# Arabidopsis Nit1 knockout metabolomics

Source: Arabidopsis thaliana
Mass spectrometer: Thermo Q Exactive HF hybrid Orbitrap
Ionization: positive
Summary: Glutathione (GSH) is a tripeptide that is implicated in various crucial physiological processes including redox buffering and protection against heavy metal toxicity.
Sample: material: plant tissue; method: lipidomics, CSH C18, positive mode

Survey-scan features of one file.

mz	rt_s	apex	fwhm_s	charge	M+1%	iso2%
254.212	36	5.1e5	2	-	-	-
146.064	36	5.7e5	68	-	-	-
229.069	37	6.0e5	2	-	-	-
343.296	38	5.1e5	2	-	-	-
160.076	38	1.3e6	3	1	10	-
248.114	38	8.7e5	2	1	10	-
340.249	39	3.7e6	2	1	20	-
149.024	39	2.5e6	3	-	-	-
368.280	39	2.2e6	2	1	24	-
327.008	39	8.8e5	2	-	-	-
329.006	39	8.2e5	2	-	-	-
345.204	39	7.7e5	2	1	17	-
361.178	39	5.4e5	2	-	-	-
225.196	39	5.4e6	2	1	13	-
275.201	39	2.7e6	2	1	18	6
257.190	39	1.1e6	2	1	19	-
1049.076	40	4.6e6	2	2	111	-
1048.825	40	1.6e6	3	-	-	-
1052.830	40	7.6e5	3	2	79	-
1052.580	40	5.3e5	2	2	155	-
271.170	41	1.2e6	2	1	18	-
271.144	41	9.7e5	2	-	-	-
453.168	41	7.6e5	2	1	25	-
502.317	41	5.3e5	1	-	-	-
437.194	41	7.0e5	2	1	24	-
172.170	41	5.4e5	2	-	-	-
256.227	42	1.4e6	4	1	14	-
428.385	43	1.3e6	1	-	-	-
244.206	43	5.6e5	2	-	-	-
363.262	44	1.1e6	2	-	-	-
343.227	44	8.0e5	3	1	26	-
420.275	44	6.3e5	2	1	25	-
214.252	44	2.0e6	1	-	-	-
509.273	45	2.2e6	2	-	-	-
504.317	45	1.4e6	2	-	-	-
372.275	45	1.0e6	1	-	-	-
277.180	45	7.9e5	1	-	-	-
599.410	45	2.6e6	1	-	-	-
378.291	45	1.7e6	1	-	-	-
293.211	45	1.0e6	1	-	-	-
301.217	45	9.2e5	2	-	-	-
181.122	45	8.8e5	2	1	11	-
358.296	45	6.4e5	1	-	-	-
295.191	45	5.3e5	2	-	-	-
1052.822	45	5.1e5	1	-	-	-
360.311	46	1.2e6	1	-	-	-
149.024	47	3.1e6	12	1	10	-
221.118	52	5.3e5	4	-	-	-
279.102	53	7.8e5	3	1	20	-
322.238	53	5.7e5	3	1	17	-
370.202	53	5.4e5	4	1	24	-
599.410	53	5.4e5	5	1	50	-
277.217	54	7.2e5	5	1	18	-
131.129	55	1.5e6	6	-	-	-
518.325	55	1.5e6	7	1	27	-
244.228	55	6.6e5	4	1	19	-
316.285	57	6.7e5	5	1	20	-
149.024	57	2.8e6	8	-	-	-
327.232	57	8.5e5	4	1	27	-
131.129	58	1.2e6	16	-	-	-
304.300	58	1.2e6	3	1	23	-
316.228	58	6.8e5	3	1	21	-
294.207	59	1.1e6	3	1	16	-
268.264	60	3.1e6	4	1	17	-
293.211	60	1.5e6	4	1	16	12
338.269	60	6.3e5	4	1	25	-
308.256	60	3.9e6	4	1	18	1
267.186	61	2.0e6	9	-	-	-
480.354	61	1.2e6	2	1	32	-
422.375	62	8.4e5	4	1	30	-
267.173	63	8.4e5	3	1	13	-
520.341	63	4.0e6	3	1	29	5
367.246	63	7.3e5	3	1	22	-
537.304	64	5.1e5	3	1	35	-
383.259	65	1.3e6	3	1	26	-
364.270	65	7.2e5	3	1	15	-
478.294	65	7.0e5	3	1	26	-
271.227	65	5.0e5	6	1	19	-
335.126	67	2.0e6	2	1	18	-
599.410	67	1.8e6	9	1	47	-
279.232	67	1.0e6	5	1	21	-
149.024	67	5.2e6	13	-	-	-
318.301	67	1.6e6	3	1	19	-
532.349	68	5.0e5	3	1	25	-
537.304	68	6.9e5	3	1	31	-
520.341	69	4.3e6	3	1	32	5
268.194	69	2.2e6	3	-	-	-
184.100	69	1.1e6	2	1	12	-
259.206	69	8.4e5	3	1	23	-
613.411	69	6.3e5	3	1	61	-
797.446	69	4.1e6	3	1	48	14
317.209	69	4.1e6	3	1	17	2
312.254	69	2.7e6	3	1	19	-
792.491	69	2.2e6	4	1	45	12
237.185	69	1.5e6	3	1	16	-
466.293	69	1.1e6	3	1	26	-
339.191	69	6.5e5	3	1	25	-
478.293	70	6.7e5	3	1	27	-
357.300	71	5.3e5	6	1	24	-
397.293	71	1.0e6	6	1	19	-
